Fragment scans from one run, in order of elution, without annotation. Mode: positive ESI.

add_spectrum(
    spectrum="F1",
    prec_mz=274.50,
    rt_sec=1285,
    mz_array=[57.0695, 67.0532, 81.0697, 95.0844, 121.0274, 133.1000, 149.0239, 150.0268, 201.0458, 205.0844, 251.2009, 256.2625, 256.2966, 270.2803],
    intensity_array=[4, 3, 3, 3, 4, 2, 100, 16, 2, 7, 2, 5, 5, 4]
)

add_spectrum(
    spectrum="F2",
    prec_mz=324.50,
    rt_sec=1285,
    mz_array=[109.1008, 123.1149, 147.0797, 151.0977, 249.1891, 253.2176, 279.2310, 281.2118, 304.2999, 307.2526, 311.2513, 311.2936, 313.2733, 317.1177],
    intensity_array=[46, 48, 58, 100, 41, 38, 42, 40, 61, 43, 44, 46, 55, 46]
)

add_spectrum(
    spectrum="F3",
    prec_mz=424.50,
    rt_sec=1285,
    mz_array=[133.0883, 239.1490, 361.3127, 385.3129, 387.3267, 389.3093, 401.3120, 403.3221, 404.3254, 415.2866, 415.3226, 417.3127, 419.3213, 421.3416],
    intensity_array=[40, 100, 34, 53, 32, 31, 48, 77, 35, 46, 36, 39, 39, 88]
)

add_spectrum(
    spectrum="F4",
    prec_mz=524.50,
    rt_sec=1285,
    mz_array=[473.3633, 475.3822, 499.3814, 501.3937, 502.3984, 503.3209, 503.4061, 505.3301, 507.3544, 509.3796, 513.3585, 515.3716, 517.3867, 519.4039],
    intensity_array=[39, 38, 42, 100, 40, 78, 52, 84, 59, 57, 87, 70, 68, 67]
)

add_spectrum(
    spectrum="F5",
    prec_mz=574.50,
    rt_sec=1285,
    mz_array=[517.3926, 519.4083, 550.6270, 551.3712, 553.3696, 555.3494, 557.3686, 558.3726, 559.3917, 560.3975, 561.4100, 567.2875, 569.3008, 571.3380],
    intensity_array=[18, 25, 23, 35, 28, 49, 88, 39, 100, 42, 34, 18, 19, 25]
)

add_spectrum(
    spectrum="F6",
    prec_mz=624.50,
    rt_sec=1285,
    mz_array=[355.0697, 601.3765, 603.4052, 605.4292, 607.4327, 610.1807, 611.1783, 611.3326, 612.1786, 613.3234, 614.4747, 615.4706, 617.3813, 621.4116],
    intensity_array=[65, 51, 75, 69, 51, 100, 64, 64, 50, 86, 79, 66, 59, 69]
)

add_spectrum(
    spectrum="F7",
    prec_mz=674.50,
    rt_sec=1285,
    mz_array=[651.4533, 657.4399, 658.5077, 659.4030, 659.5000, 660.3881, 661.4070, 663.4326, 664.4309, 665.4223, 666.4236, 667.4087, 669.3949, 672.4524],
    intensity_array=[44, 30, 76, 27, 28, 26, 51, 100, 49, 63, 28, 41, 28, 33]
)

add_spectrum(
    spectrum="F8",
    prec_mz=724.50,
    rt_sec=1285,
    mz_array=[184.0736, 702.4137, 702.5400, 703.5585, 704.5660, 705.4465, 707.3668, 708.4784, 709.4644, 710.4495, 713.4271, 716.4763, 717.4816, 721.4683],
    intensity_array=[76, 35, 64, 100, 53, 65, 28, 54, 62, 29, 49, 39, 58, 44]
)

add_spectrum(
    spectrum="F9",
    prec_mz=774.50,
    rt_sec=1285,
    mz_array=[184.0752, 752.5079, 753.4696, 757.4735, 758.2255, 759.2156, 759.5525, 761.5869, 762.5405, 763.5335, 767.5041, 768.4919, 769.5042, 772.5846],
    intensity_array=[13, 13, 13, 13, 14, 13, 15, 15, 17, 13, 17, 13, 16, 100]
)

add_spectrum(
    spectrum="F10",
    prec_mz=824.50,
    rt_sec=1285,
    mz_array=[184.0715, 802.5165, 803.5417, 806.5644, 809.4629, 809.5493, 811.5009, 811.5682, 813.5348, 813.5981, 814.5306, 815.5461, 816.5273, 817.4039],
    intensity_array=[58, 82, 53, 63, 50, 63, 86, 53, 53, 52, 75, 100, 65, 47]
)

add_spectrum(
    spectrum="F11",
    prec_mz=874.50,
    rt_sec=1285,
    mz_array=[850.5142, 852.4919, 852.5751, 853.5013, 854.4999, 855.5327, 857.5780, 859.5436, 861.5483, 862.5593, 863.5997, 867.5399, 869.5079, 870.5590],
    intensity_array=[43, 43, 45, 70, 42, 85, 39, 46, 39, 40, 38, 43, 100, 48]
)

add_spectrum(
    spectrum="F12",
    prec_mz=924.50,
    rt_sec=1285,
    mz_array=[499.2761, 503.3125, 513.3635, 527.3113, 901.5139, 901.5908, 905.5177, 905.6134, 907.4644, 907.5332, 912.6172, 913.5923, 921.4545, 922.0140],
    intensity_array=[58, 68, 57, 74, 69, 92, 64, 67, 58, 74, 74, 94, 70, 100]
)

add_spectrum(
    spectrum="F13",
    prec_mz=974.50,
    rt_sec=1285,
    mz_array=[489.3563, 513.3615, 525.2900, 529.2949, 531.3342, 543.2651, 551.3107, 557.3572, 951.6059, 953.5746, 954.6288, 955.5288, 959.5755, 963.5801],
    intensity_array=[63, 75, 64, 63, 65, 77, 79, 71, 95, 69, 75, 60, 80, 100]
)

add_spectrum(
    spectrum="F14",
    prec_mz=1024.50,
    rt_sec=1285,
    mz_array=[541.2698, 547.3318, 551.3185, 589.2507, 1001.6495, 1004.5062, 1009.6296, 1011.5869, 1012.6023, 1014.4649, 1015.6804, 1017.6965, 1019.5902, 1021.6874],
    intensity_array=[58, 42, 41, 42, 100, 47, 66, 40, 57, 57, 46, 46, 43, 40]
)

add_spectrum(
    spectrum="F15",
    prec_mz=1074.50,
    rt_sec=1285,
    mz_array=[543.2856, 563.2675, 567.2885, 597.3534, 613.3248, 1053.6300, 1059.6570, 1060.6616, 1061.6656, 1063.6747, 1064.6216, 1065.6658, 1069.6144, 1072.5535],
    intensity_array=[67, 71, 72, 80, 66, 65, 66, 62, 94, 79, 75, 100, 92, 66]
)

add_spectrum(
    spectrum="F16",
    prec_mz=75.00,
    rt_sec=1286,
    mz_array=[53.0023, 53.0382, 56.0482, 57.0613, 58.0654, 58.8782, 59.0492, 60.0483, 61.0294, 65.0369, 67.0488, 69.0440, 70.0647, 72.0816],
    intensity_array=[13, 9, 6, 3, 7, 3, 100, 9, 10, 4, 3, 16, 5, 3]
)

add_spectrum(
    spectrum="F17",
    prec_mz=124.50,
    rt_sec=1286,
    mz_array=[58.0639, 59.0480, 65.0379, 73.0640, 77.0358, 79.0536, 91.0521, 93.0561, 106.0626, 107.0704, 108.0793, 118.0844, 121.0250, 122.0925],
    intensity_array=[27, 100, 35, 42, 26, 18, 22, 24, 17, 22, 28, 58, 36, 28]
)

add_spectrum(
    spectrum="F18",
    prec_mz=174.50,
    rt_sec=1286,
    mz_array=[73.0632, 81.0690, 93.0667, 107.0826, 115.0510, 117.0561, 130.0612, 135.1009, 149.0207, 158.0946, 158.1521, 159.1565, 162.1098, 163.1204],
    intensity_array=[17, 16, 18, 14, 13, 16, 13, 19, 52, 15, 100, 15, 18, 13]
)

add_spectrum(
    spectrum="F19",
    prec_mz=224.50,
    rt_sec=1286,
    mz_array=[93.0705, 119.0850, 121.1009, 133.1024, 145.1007, 149.0226, 159.0646, 177.0523, 203.1416, 205.1585, 206.1627, 207.1700, 217.1065, 220.1792],
    intensity_array=[20, 15, 16, 16, 23, 80, 17, 20, 15, 100, 15, 20, 15, 44]
)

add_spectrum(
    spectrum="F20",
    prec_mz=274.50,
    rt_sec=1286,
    mz_array=[57.0698, 81.0700, 95.0850, 121.0276, 149.0233, 150.0267, 201.0460, 205.0844, 251.2009, 256.2640, 256.2984, 270.2820],
    intensity_array=[3, 3, 3, 4, 100, 12, 2, 7, 3, 5, 3, 5]
)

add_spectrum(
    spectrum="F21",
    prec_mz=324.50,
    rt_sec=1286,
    mz_array=[123.1158, 133.0984, 147.0795, 151.0952, 249.1834, 259.1826, 297.1908, 301.1417, 304.2969, 313.2711, 314.2729, 315.1510, 317.1162, 321.3058],
    intensity_array=[54, 50, 42, 86, 43, 43, 47, 48, 92, 100, 43, 49, 44, 52]
)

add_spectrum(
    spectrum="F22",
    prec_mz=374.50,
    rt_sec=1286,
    mz_array=[89.0575, 129.0533, 133.0895, 149.0232, 151.0964, 195.1212, 319.2600, 321.3153, 338.3400, 339.3430, 355.2706, 359.2909, 363.3148, 371.2848],
    intensity_array=[13, 11, 18, 58, 14, 56, 15, 21, 100, 29, 11, 24, 19, 27]
)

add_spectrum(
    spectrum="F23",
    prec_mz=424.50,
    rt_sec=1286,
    mz_array=[239.1496, 361.3125, 375.3230, 385.3109, 387.3211, 389.3087, 401.3377, 403.3214, 405.3337, 407.3290, 415.3206, 419.3145, 421.3372, 422.3429],
    intensity_array=[87, 48, 34, 74, 39, 37, 39, 93, 57, 37, 86, 51, 100, 38]
)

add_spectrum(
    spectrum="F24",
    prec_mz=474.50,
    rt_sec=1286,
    mz_array=[413.3429, 417.3584, 429.3400, 431.3539, 445.3335, 447.3493, 449.3634, 451.3641, 455.3544, 459.3066, 461.3206, 463.3456, 465.3624, 467.3752],
    intensity_array=[51, 56, 54, 78, 48, 68, 96, 52, 57, 100, 58, 64, 78, 72]
)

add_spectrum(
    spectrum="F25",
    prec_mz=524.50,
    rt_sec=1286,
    mz_array=[473.3686, 475.3821, 499.3822, 501.3952, 502.4010, 503.3234, 503.4075, 505.3323, 507.3505, 509.3834, 513.3563, 515.3729, 517.3903, 519.4059],
    intensity_array=[38, 41, 46, 100, 41, 69, 50, 82, 52, 42, 74, 65, 65, 68]
)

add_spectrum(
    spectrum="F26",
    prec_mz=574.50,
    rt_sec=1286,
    mz_array=[517.3884, 519.4053, 550.6321, 551.3690, 552.3967, 555.3486, 556.3463, 557.3685, 558.3709, 559.3885, 560.3929, 561.4066, 563.3881, 571.3367],
    intensity_array=[19, 29, 19, 32, 22, 44, 20, 89, 40, 100, 39, 30, 27, 23]
)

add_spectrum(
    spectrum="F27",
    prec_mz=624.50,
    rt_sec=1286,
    mz_array=[355.0694, 601.3867, 603.3920, 605.4165, 607.4318, 609.4426, 610.1810, 611.1827, 612.1776, 613.3306, 614.4799, 617.3798, 619.3985, 621.3998],
    intensity_array=[64, 72, 54, 75, 51, 63, 100, 60, 52, 69, 67, 67, 56, 66]
)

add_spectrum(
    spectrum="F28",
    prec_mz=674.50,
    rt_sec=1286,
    mz_array=[650.4349, 651.4493, 652.4445, 657.4354, 658.5095, 659.4993, 660.3812, 661.3987, 663.4309, 664.4333, 665.4422, 666.4423, 667.4266, 669.4081],
    intensity_array=[32, 80, 41, 67, 100, 43, 40, 89, 100, 84, 67, 47, 46, 42]
)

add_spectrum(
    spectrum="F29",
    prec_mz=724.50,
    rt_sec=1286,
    mz_array=[184.0749, 701.3940, 702.3926, 702.5382, 703.5535, 704.5564, 706.5075, 707.4438, 708.4749, 709.4416, 713.5003, 715.4633, 716.4898, 717.4107],
    intensity_array=[78, 47, 34, 84, 100, 48, 53, 59, 61, 79, 35, 36, 46, 54]
)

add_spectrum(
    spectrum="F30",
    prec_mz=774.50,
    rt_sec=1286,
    mz_array=[184.0712, 751.4980, 753.4288, 754.5140, 758.2250, 759.2227, 760.2302, 760.5512, 761.5695, 762.5526, 763.5468, 767.5265, 769.4954, 772.5790],
    intensity_array=[11, 13, 9, 9, 11, 12, 8, 21, 15, 15, 11, 14, 11, 100]
)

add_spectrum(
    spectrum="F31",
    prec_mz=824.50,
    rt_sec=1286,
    mz_array=[802.5228, 804.5298, 805.4543, 806.5486, 808.5746, 811.5376, 813.5137, 814.5692, 815.5366, 815.6887, 817.6874, 819.4820, 820.5618, 821.5002],
    intensity_array=[43, 57, 50, 68, 52, 100, 65, 98, 66, 50, 66, 50, 58, 59]
)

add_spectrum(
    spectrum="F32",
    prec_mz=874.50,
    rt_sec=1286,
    mz_array=[852.5790, 853.6211, 853.7885, 854.5351, 855.3953, 855.5417, 856.5480, 859.5546, 860.5461, 861.5171, 861.5948, 864.4861, 869.5449, 871.5398],
    intensity_array=[54, 60, 41, 100, 54, 54, 46, 88, 39, 43, 40, 45, 44, 53]
)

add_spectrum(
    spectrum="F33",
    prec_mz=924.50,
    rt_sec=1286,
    mz_array=[521.2520, 527.3104, 900.5828, 903.4767, 905.5236, 906.5724, 909.5842, 911.5854, 914.5132, 916.4473, 917.5838, 919.5032, 920.5357, 921.9733],
    intensity_array=[50, 64, 51, 79, 79, 58, 65, 100, 53, 51, 62, 58, 62, 60]
)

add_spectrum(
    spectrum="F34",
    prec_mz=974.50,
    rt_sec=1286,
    mz_array=[487.3453, 489.3554, 511.3524, 513.3586, 515.3660, 527.3096, 531.3475, 543.2903, 553.3237, 567.2852, 959.5903, 962.6937, 963.4877, 971.6375],
    intensity_array=[67, 100, 71, 99, 65, 69, 59, 76, 67, 61, 61, 82, 63, 87]
)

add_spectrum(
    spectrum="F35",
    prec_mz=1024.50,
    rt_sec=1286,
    mz_array=[547.3383, 553.3286, 559.3954, 569.3026, 579.3488, 581.3522, 1006.6171, 1007.6183, 1011.5265, 1017.6986, 1019.6775, 1020.6381, 1021.6655, 1022.6859],
    intensity_array=[100, 62, 74, 74, 64, 70, 75, 68, 60, 89, 66, 61, 72, 72]
)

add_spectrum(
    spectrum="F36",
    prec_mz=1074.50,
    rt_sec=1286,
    mz_array=[574.3640, 595.3142, 597.3458, 613.3322, 1051.4895, 1051.6958, 1053.5587, 1053.6578, 1055.5565, 1058.6371, 1063.5637, 1063.6896, 1066.6088, 1067.7006],
    intensity_array=[63, 100, 55, 62, 70, 60, 66, 60, 62, 56, 64, 56, 56, 71]
)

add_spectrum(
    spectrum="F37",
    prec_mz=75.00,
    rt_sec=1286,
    mz_array=[51.0241, 53.0022, 53.0380, 55.0523, 58.0662, 58.8678, 59.0495, 60.0489, 61.0287, 65.0365, 69.0452, 70.0649, 72.0806],
    intensity_array=[2, 9, 9, 4, 2, 4, 100, 14, 11, 4, 15, 5, 4]
)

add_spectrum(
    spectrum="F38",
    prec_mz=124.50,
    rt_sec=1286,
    mz_array=[58.0653, 59.0478, 65.0379, 73.0644, 77.0391, 93.0568, 106.0640, 107.0714, 108.0797, 118.0858, 120.0792, 121.0284, 121.0933, 122.0954],
    intensity_array=[32, 100, 33, 58, 22, 23, 29, 56, 33, 96, 28, 40, 22, 38]
)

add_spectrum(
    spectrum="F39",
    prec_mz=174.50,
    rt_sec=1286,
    mz_array=[73.0662, 102.0910, 105.0709, 117.0628, 135.1052, 143.0796, 149.0246, 152.1430, 155.0703, 157.0872, 158.1003, 158.1560, 159.1623, 163.0389],
    intensity_array=[12, 14, 13, 20, 22, 11, 50, 12, 12, 11, 11, 100, 16, 18]
)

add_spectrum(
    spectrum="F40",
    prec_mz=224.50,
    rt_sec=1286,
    mz_array=[67.0547, 93.0699, 95.0827, 121.0999, 149.0243, 159.0686, 163.1490, 187.1448, 203.1433, 205.1594, 206.1661, 207.1706, 219.1802, 220.1841],
    intensity_array=[17, 23, 18, 16, 95, 17, 28, 18, 16, 100, 17, 19, 27, 47]
)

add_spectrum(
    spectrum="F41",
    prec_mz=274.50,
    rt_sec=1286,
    mz_array=[57.0698, 67.0542, 81.0707, 95.0862, 121.0271, 121.0985, 149.0225, 150.0264, 201.0446, 205.0857, 251.1996, 256.2664, 256.3005, 270.2777],
    intensity_array=[3, 3, 2, 2, 5, 2, 100, 12, 2, 8, 4, 4, 5, 5]
)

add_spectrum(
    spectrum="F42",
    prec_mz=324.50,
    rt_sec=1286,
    mz_array=[95.0852, 145.1005, 147.0793, 151.0971, 279.2307, 281.2118, 301.1452, 304.3024, 307.2544, 309.2574, 311.2637, 313.2709, 317.1151, 319.2774],
    intensity_array=[32, 29, 45, 55, 31, 38, 55, 47, 32, 39, 31, 100, 33, 36]
)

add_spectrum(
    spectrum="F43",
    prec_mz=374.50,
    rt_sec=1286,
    mz_array=[133.0914, 149.0244, 151.0968, 195.1240, 317.2568, 321.3223, 338.3435, 339.3463, 355.0812, 355.2775, 357.2800, 359.2968, 363.3223, 371.2872],
    intensity_array=[17, 70, 14, 57, 13, 16, 100, 31, 18, 17, 15, 30, 18, 25]
)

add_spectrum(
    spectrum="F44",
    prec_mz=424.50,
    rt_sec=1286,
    mz_array=[133.0891, 239.1512, 361.3099, 385.3117, 387.3226, 389.3034, 401.3228, 403.3237, 404.3282, 405.3324, 407.3232, 415.3144, 419.3201, 421.3407],
    intensity_array=[37, 90, 47, 64, 44, 53, 44, 89, 34, 44, 35, 100, 46, 100]
)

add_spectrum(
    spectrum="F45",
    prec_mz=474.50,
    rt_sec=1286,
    mz_array=[279.2331, 413.3421, 417.3633, 431.3531, 433.3625, 447.3447, 449.3656, 455.3528, 457.3690, 459.3037, 461.3194, 463.3441, 465.3610, 467.3719],
    intensity_array=[50, 54, 49, 90, 54, 57, 94, 59, 52, 100, 54, 64, 58, 74]
)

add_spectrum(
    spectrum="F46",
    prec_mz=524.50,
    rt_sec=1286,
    mz_array=[473.3657, 475.3810, 493.3920, 499.3826, 501.3961, 503.3210, 503.4091, 505.3316, 507.3457, 509.3815, 513.3597, 515.3728, 517.3906, 519.4064],
    intensity_array=[45, 55, 39, 53, 100, 57, 51, 81, 55, 46, 77, 61, 68, 61]
)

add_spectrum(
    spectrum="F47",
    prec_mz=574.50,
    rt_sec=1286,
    mz_array=[517.3909, 519.4038, 550.6310, 551.3715, 552.3926, 553.3306, 555.3489, 556.3501, 557.3681, 558.3705, 559.3880, 560.3962, 561.4047, 571.3417],
    intensity_array=[22, 32, 21, 38, 25, 18, 55, 21, 100, 42, 94, 40, 38, 26]
)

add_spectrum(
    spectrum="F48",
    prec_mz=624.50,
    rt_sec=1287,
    mz_array=[355.0728, 601.3937, 603.4110, 605.4268, 607.4243, 610.1869, 611.1843, 611.3235, 612.1813, 613.3312, 614.4839, 617.3728, 619.4197, 621.4147],
    intensity_array=[68, 51, 48, 63, 65, 100, 71, 35, 53, 42, 56, 64, 60, 52]
)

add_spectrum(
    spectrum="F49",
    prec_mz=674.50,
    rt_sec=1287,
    mz_array=[650.4467, 651.2817, 651.4462, 652.4484, 657.4326, 658.5049, 659.3976, 661.4102, 662.4328, 663.4380, 664.4433, 665.4391, 667.4180, 669.4211],
    intensity_array=[42, 46, 65, 37, 65, 65, 48, 74, 30, 100, 48, 56, 72, 35]
)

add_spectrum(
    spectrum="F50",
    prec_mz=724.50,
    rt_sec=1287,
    mz_array=[184.0736, 701.4044, 702.4028, 702.5427, 703.5497, 704.5565, 705.4295, 706.4655, 707.4641, 709.4115, 716.4859, 718.4907, 719.4628, 719.5381],
    intensity_array=[100, 65, 59, 71, 97, 57, 56, 50, 71, 52, 43, 61, 43, 47]
)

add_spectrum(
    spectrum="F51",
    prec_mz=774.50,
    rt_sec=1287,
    mz_array=[184.0715, 753.5156, 755.5155, 758.2229, 758.5546, 759.5621, 760.2151, 760.5696, 761.5652, 762.5821, 767.4913, 769.4995, 771.5027, 772.5667],
    intensity_array=[15, 12, 13, 16, 13, 12, 15, 17, 18, 15, 14, 19, 13, 100]
)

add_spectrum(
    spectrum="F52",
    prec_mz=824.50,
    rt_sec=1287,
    mz_array=[184.0726, 801.5748, 804.5376, 806.5648, 808.5866, 809.5129, 810.5728, 812.5670, 813.4219, 814.5518, 815.5490, 817.4872, 817.5709, 818.5839],
    intensity_array=[42, 35, 48, 63, 32, 34, 36, 40, 33, 100, 82, 32, 43, 49]
)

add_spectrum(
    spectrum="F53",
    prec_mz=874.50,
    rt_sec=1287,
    mz_array=[597.1458, 850.6107, 852.5264, 853.5135, 854.5899, 855.5287, 857.5975, 858.5699, 863.6259, 865.4900, 867.5184, 869.4780, 871.6065, 872.5833],
    intensity_array=[60, 48, 46, 100, 73, 66, 81, 73, 57, 66, 59, 47, 49, 54]
)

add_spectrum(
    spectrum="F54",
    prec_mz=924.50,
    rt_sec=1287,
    mz_array=[489.3653, 505.2738, 523.2909, 525.2888, 902.5877, 905.4904, 906.5955, 907.4905, 911.6305, 913.4681, 913.5981, 920.3484, 921.6264, 922.0085],
    intensity_array=[26, 26, 33, 33, 35, 39, 29, 29, 26, 28, 30, 37, 45, 100]
)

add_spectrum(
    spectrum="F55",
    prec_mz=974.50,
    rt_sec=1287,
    mz_array=[487.3393, 505.3277, 529.3317, 531.3496, 543.2739, 551.3085, 579.3467, 959.4362, 964.6432, 965.6456, 968.4877, 969.3744, 969.6052, 971.6049],
    intensity_array=[54, 50, 55, 57, 50, 52, 73, 66, 94, 65, 61, 53, 47, 100]
)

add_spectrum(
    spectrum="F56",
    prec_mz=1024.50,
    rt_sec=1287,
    mz_array=[505.3226, 529.3352, 551.3126, 553.3202, 557.3680, 559.3930, 567.2892, 575.3678, 595.3264, 597.3328, 1007.6337, 1011.6349, 1017.6868, 1021.6800],
    intensity_array=[72, 76, 77, 71, 100, 90, 89, 77, 73, 84, 79, 88, 79, 89]
)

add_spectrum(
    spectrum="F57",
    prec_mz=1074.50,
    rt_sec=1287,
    mz_array=[543.2869, 567.2854, 1051.6194, 1052.6194, 1053.6124, 1053.6791, 1056.6219, 1057.6387, 1061.6942, 1063.6449, 1065.7484, 1067.6450, 1068.7216, 1069.6198],
    intensity_array=[62, 65, 62, 88, 64, 71, 64, 60, 71, 78, 80, 100, 62, 60]
)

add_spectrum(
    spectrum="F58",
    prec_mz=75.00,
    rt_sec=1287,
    mz_array=[51.0219, 53.0022, 53.0375, 58.0285, 59.0483, 60.0452, 61.0285, 63.9984, 65.0384, 66.0429, 69.0450, 70.0639, 72.0478, 72.0813],
    intensity_array=[4, 13, 8, 5, 100, 8, 9, 2, 7, 3, 12, 5, 5, 2]
)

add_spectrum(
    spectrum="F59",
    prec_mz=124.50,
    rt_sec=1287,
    mz_array=[58.0655, 59.0494, 65.0399, 73.0654, 77.0384, 79.0551, 91.0549, 93.0574, 106.0677, 107.0739, 108.0799, 118.0872, 121.0303, 122.0956],
    intensity_array=[35, 100, 47, 48, 44, 24, 25, 32, 29, 22, 25, 56, 22, 32]
)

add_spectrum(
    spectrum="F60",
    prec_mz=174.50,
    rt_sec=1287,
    mz_array=[73.0636, 91.0524, 102.0886, 130.0674, 133.1010, 135.1041, 149.0229, 158.0968, 158.1528, 159.1583, 162.1184, 163.0368, 163.1231, 170.0971],
    intensity_array=[18, 11, 15, 13, 11, 27, 37, 21, 100, 11, 12, 11, 16, 13]
)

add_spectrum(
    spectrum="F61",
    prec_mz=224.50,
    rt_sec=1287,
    mz_array=[91.0530, 93.0697, 95.0861, 121.1022, 133.1008, 145.1014, 149.0223, 159.0658, 175.1493, 177.1267, 205.1589, 217.1052, 219.1746, 220.1823],
    intensity_array=[16, 22, 15, 18, 17, 16, 85, 19, 16, 19, 100, 20, 25, 33]
)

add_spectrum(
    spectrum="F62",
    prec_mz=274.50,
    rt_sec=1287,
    mz_array=[57.0698, 81.0689, 121.0296, 149.0238, 150.0268, 205.0860, 256.2656, 256.2986, 270.2842],
    intensity_array=[3, 2, 4, 100, 12, 6, 5, 3, 4]
)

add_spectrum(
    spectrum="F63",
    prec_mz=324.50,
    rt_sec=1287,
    mz_array=[133.0981, 147.0798, 151.0962, 239.2370, 295.2266, 301.1414, 304.3015, 307.2596, 310.2301, 311.2832, 313.2747, 314.2794, 319.2802, 321.3145],
    intensity_array=[15, 20, 29, 22, 18, 19, 32, 16, 14, 22, 100, 28, 24, 20]
)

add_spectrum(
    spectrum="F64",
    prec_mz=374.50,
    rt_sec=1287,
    mz_array=[89.0602, 133.0870, 149.0242, 195.1241, 338.3441, 339.3454, 353.2663, 355.0751, 355.2641, 357.2751, 359.2952, 361.3138, 363.3048, 371.2788],
    intensity_array=[14, 23, 59, 63, 100, 31, 24, 23, 18, 13, 29, 14, 27, 33]
)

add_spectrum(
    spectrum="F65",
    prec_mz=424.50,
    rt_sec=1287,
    mz_array=[133.0882, 239.1506, 361.3096, 385.3119, 387.3295, 389.3066, 401.3315, 403.3235, 404.3247, 405.3306, 415.3256, 417.3331, 421.3415, 422.3426],
    intensity_array=[38, 65, 38, 70, 36, 48, 35, 100, 31, 58, 89, 30, 94, 36]
)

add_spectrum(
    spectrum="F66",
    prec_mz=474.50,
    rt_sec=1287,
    mz_array=[413.3439, 429.3392, 431.3525, 437.3435, 445.3335, 447.3464, 449.3642, 455.3539, 457.3652, 459.3034, 461.3225, 463.3436, 465.3645, 467.3747],
    intensity_array=[73, 62, 100, 51, 55, 55, 98, 53, 62, 97, 54, 91, 76, 97]
)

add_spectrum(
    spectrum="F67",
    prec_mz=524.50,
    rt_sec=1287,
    mz_array=[475.3813, 499.3794, 501.3946, 502.3980, 503.3180, 503.4070, 505.3289, 506.3338, 507.3432, 509.3794, 513.3589, 515.3716, 517.3867, 519.4020],
    intensity_array=[38, 42, 99, 37, 65, 44, 100, 42, 59, 36, 65, 66, 67, 74]
)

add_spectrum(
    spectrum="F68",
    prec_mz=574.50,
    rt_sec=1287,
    mz_array=[517.3918, 519.4078, 520.4100, 537.4169, 550.6271, 551.3734, 555.3478, 556.3462, 557.3719, 558.3732, 559.3936, 560.3979, 561.4083, 571.3409],
    intensity_array=[27, 48, 20, 23, 21, 35, 46, 22, 100, 41, 99, 35, 39, 21]
)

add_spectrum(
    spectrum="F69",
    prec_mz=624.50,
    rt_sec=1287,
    mz_array=[355.0723, 601.3875, 603.4009, 605.4317, 609.4553, 610.1878, 611.1832, 611.3289, 612.1796, 613.3294, 614.4810, 615.4659, 617.3799, 621.4075],
    intensity_array=[74, 66, 74, 72, 54, 100, 68, 56, 46, 74, 65, 47, 65, 56]
)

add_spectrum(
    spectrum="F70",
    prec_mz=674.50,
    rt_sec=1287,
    mz_array=[650.4534, 651.4569, 653.4416, 655.4183, 657.4135, 658.5068, 659.4031, 660.4079, 661.4079, 662.4050, 663.4225, 664.4556, 665.4337, 669.4059],
    intensity_array=[31, 58, 42, 32, 51, 60, 38, 34, 71, 27, 100, 50, 63, 42]
)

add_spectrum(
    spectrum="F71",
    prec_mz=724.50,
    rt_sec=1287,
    mz_array=[184.0739, 701.4180, 702.4106, 702.5312, 703.5591, 706.4962, 707.3395, 707.5173, 708.4542, 709.2223, 709.4373, 719.5475, 720.5276, 721.4813],
    intensity_array=[86, 42, 41, 63, 100, 80, 42, 60, 65, 50, 45, 60, 39, 39]
)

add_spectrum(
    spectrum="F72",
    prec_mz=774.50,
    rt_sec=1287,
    mz_array=[184.0733, 742.5438, 753.5333, 757.5292, 758.2321, 759.2239, 759.5471, 760.5690, 761.5670, 762.5592, 763.5369, 768.4901, 771.5676, 772.5756],
    intensity_array=[9, 9, 11, 12, 22, 12, 9, 10, 11, 13, 13, 8, 11, 100]
)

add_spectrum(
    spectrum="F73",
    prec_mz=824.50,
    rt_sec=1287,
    mz_array=[184.0744, 800.6022, 801.5877, 802.5423, 804.5573, 805.5641, 808.5909, 811.5051, 812.5386, 814.5715, 815.5668, 817.4766, 818.5436, 819.5013],
    intensity_array=[49, 55, 53, 49, 50, 50, 43, 99, 79, 100, 74, 66, 68, 53]
)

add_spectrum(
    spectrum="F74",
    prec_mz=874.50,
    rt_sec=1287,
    mz_array=[852.5326, 853.4843, 853.5664, 854.5270, 855.5895, 856.5655, 859.5604, 860.5822, 861.4771, 862.5333, 865.5443, 869.5480, 871.5500, 872.5337],
    intensity_array=[89, 45, 75, 75, 55, 68, 52, 98, 55, 73, 47, 95, 100, 62]
)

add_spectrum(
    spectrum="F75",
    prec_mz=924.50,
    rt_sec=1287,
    mz_array=[505.2702, 509.3175, 513.3583, 900.5750, 902.5535, 905.9536, 906.3008, 907.5214, 907.5956, 911.5533, 913.5392, 914.6055, 920.5791, 922.0193],
    intensity_array=[66, 63, 56, 55, 50, 50, 55, 53, 53, 78, 93, 63, 57, 100]
)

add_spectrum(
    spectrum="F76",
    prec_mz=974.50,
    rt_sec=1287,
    mz_array=[489.3587, 505.3243, 507.3462, 511.3307, 513.3608, 525.2964, 527.3095, 529.3283, 531.3507, 551.2930, 957.5540, 960.8205, 964.6981, 972.6338],
    intensity_array=[71, 70, 78, 60, 72, 67, 100, 63, 74, 55, 54, 56, 65, 73]
)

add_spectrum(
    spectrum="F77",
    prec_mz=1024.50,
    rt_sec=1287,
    mz_array=[513.3580, 543.2858, 551.3145, 555.3311, 557.3724, 559.3938, 589.2760, 597.3413, 1005.5676, 1008.6058, 1009.6349, 1017.6750, 1018.6426, 1020.6931],
    intensity_array=[100, 77, 82, 89, 68, 96, 81, 67, 84, 76, 74, 69, 94, 67]
)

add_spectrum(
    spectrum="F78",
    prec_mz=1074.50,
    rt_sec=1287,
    mz_array=[559.3968, 567.2873, 569.2988, 571.3263, 595.3402, 597.3484, 615.3395, 1051.6643, 1053.6218, 1061.6696, 1063.6433, 1067.6578, 1071.5839, 1071.7480],
    intensity_array=[57, 66, 77, 51, 53, 58, 63, 56, 82, 81, 79, 94, 100, 73]
)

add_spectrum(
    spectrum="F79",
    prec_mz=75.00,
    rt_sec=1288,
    mz_array=[51.0230, 53.0018, 53.0387, 55.0540, 58.0656, 58.8687, 59.0485, 60.0487, 60.0792, 61.0287, 65.0386, 67.0558, 69.0434, 70.0648],
    intensity_array=[3, 13, 7, 3, 3, 3, 100, 5, 3, 9, 3, 4, 13, 4]
)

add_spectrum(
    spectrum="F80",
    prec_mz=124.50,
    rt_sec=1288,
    mz_array=[58.0657, 59.0502, 65.0393, 72.0825, 73.0654, 77.0396, 79.0542, 91.0545, 93.0581, 107.0743, 108.0814, 118.0870, 121.0306, 122.0966],
    intensity_array=[26, 88, 54, 20, 47, 26, 22, 30, 31, 29, 37, 100, 28, 32]
)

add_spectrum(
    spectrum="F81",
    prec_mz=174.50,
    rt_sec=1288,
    mz_array=[57.0703, 73.0646, 91.0552, 93.0683, 102.0924, 107.0838, 135.1035, 149.0235, 149.1172, 157.0870, 158.1546, 159.1581, 162.1139, 163.1201],
    intensity_array=[9, 16, 9, 17, 13, 10, 16, 44, 9, 10, 100, 10, 9, 10]
)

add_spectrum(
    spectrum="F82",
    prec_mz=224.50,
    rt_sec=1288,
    mz_array=[93.0691, 95.0830, 105.0682, 129.0656, 145.0990, 149.0213, 155.0679, 159.0624, 163.1450, 177.1255, 205.1567, 206.1594, 219.1740, 220.1788],
    intensity_array=[24, 17, 18, 20, 19, 84, 18, 19, 18, 19, 100, 25, 22, 44]
)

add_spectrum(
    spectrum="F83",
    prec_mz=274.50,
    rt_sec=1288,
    mz_array=[57.0702, 67.0535, 81.0699, 95.0849, 121.0282, 121.1016, 149.0236, 150.0268, 205.0861, 256.2642, 256.2969, 270.2809],
    intensity_array=[3, 2, 4, 3, 3, 2, 100, 11, 8, 4, 3, 6]
)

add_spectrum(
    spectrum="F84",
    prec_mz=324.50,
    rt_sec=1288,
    mz_array=[95.0850, 133.0966, 147.0808, 151.0962, 199.1658, 239.2374, 281.2492, 291.2316, 301.1416, 304.2986, 313.2741, 314.2758, 317.1134, 321.3077],
    intensity_array=[12, 12, 15, 27, 11, 16, 10, 11, 11, 25, 100, 29, 11, 14]
)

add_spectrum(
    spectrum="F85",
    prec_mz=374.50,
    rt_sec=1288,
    mz_array=[133.0903, 135.1170, 149.0240, 151.0974, 195.1237, 321.3190, 338.3431, 339.3463, 349.2795, 355.0715, 355.2781, 359.2972, 363.3085, 371.2885],
    intensity_array=[16, 12, 56, 15, 52, 18, 100, 35, 15, 17, 17, 22, 18, 24]
)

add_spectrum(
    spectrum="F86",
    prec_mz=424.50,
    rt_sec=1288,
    mz_array=[133.0854, 239.1485, 361.3088, 375.3238, 385.3081, 387.3229, 389.3061, 401.3300, 403.3214, 404.3206, 405.3383, 415.3151, 416.3109, 421.3344],
    intensity_array=[41, 72, 47, 32, 91, 39, 47, 38, 100, 44, 64, 95, 35, 95]
)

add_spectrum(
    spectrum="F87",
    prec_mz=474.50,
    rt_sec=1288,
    mz_array=[279.2292, 413.3408, 417.3659, 429.3384, 431.3512, 447.3479, 449.3602, 455.3535, 457.3633, 459.3020, 461.3282, 463.3432, 465.3645, 467.3717],
    intensity_array=[46, 75, 45, 53, 100, 54, 100, 46, 48, 72, 53, 70, 61, 100]
)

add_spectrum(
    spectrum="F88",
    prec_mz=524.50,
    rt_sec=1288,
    mz_array=[475.3785, 493.3867, 499.3750, 501.3894, 502.3973, 503.3168, 503.4043, 505.3274, 506.3317, 507.3397, 513.3542, 515.3682, 517.3866, 519.4026],
    intensity_array=[40, 33, 42, 94, 35, 65, 41, 100, 38, 51, 60, 59, 61, 68]
)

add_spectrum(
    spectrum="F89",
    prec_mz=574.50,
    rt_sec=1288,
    mz_array=[519.4060, 550.6312, 551.3732, 552.4015, 555.3488, 556.3494, 557.3696, 558.3752, 559.3921, 560.3967, 561.4105, 562.4143, 569.3029, 571.3406],
    intensity_array=[19, 17, 30, 17, 41, 19, 100, 41, 94, 38, 35, 16, 17, 17]
)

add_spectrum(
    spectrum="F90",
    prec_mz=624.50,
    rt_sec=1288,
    mz_array=[355.0692, 601.3849, 603.4058, 605.4280, 607.4412, 609.4559, 610.1860, 611.1802, 612.1788, 613.3265, 614.4746, 617.3739, 619.4044, 621.4047],
    intensity_array=[79, 85, 75, 73, 51, 62, 100, 70, 50, 78, 85, 84, 79, 64]
)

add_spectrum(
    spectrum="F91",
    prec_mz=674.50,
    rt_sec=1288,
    mz_array=[651.4474, 655.4308, 656.4697, 657.4183, 658.5032, 659.3961, 659.5066, 661.3992, 663.4310, 664.4363, 665.4255, 666.4329, 669.4138, 671.4069],
    intensity_array=[49, 31, 28, 33, 47, 42, 30, 46, 100, 55, 37, 30, 26, 23]
)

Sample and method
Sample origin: Homo sapiens
Instrument: TripleTOF 5600+
Clinical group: NASH with hepatocellular carcinoma
Material: serum
Method: SWATH positive mode
Project: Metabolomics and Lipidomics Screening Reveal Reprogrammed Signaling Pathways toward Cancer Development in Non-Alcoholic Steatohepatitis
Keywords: NASH, HCC, Cancer, Metabolomics
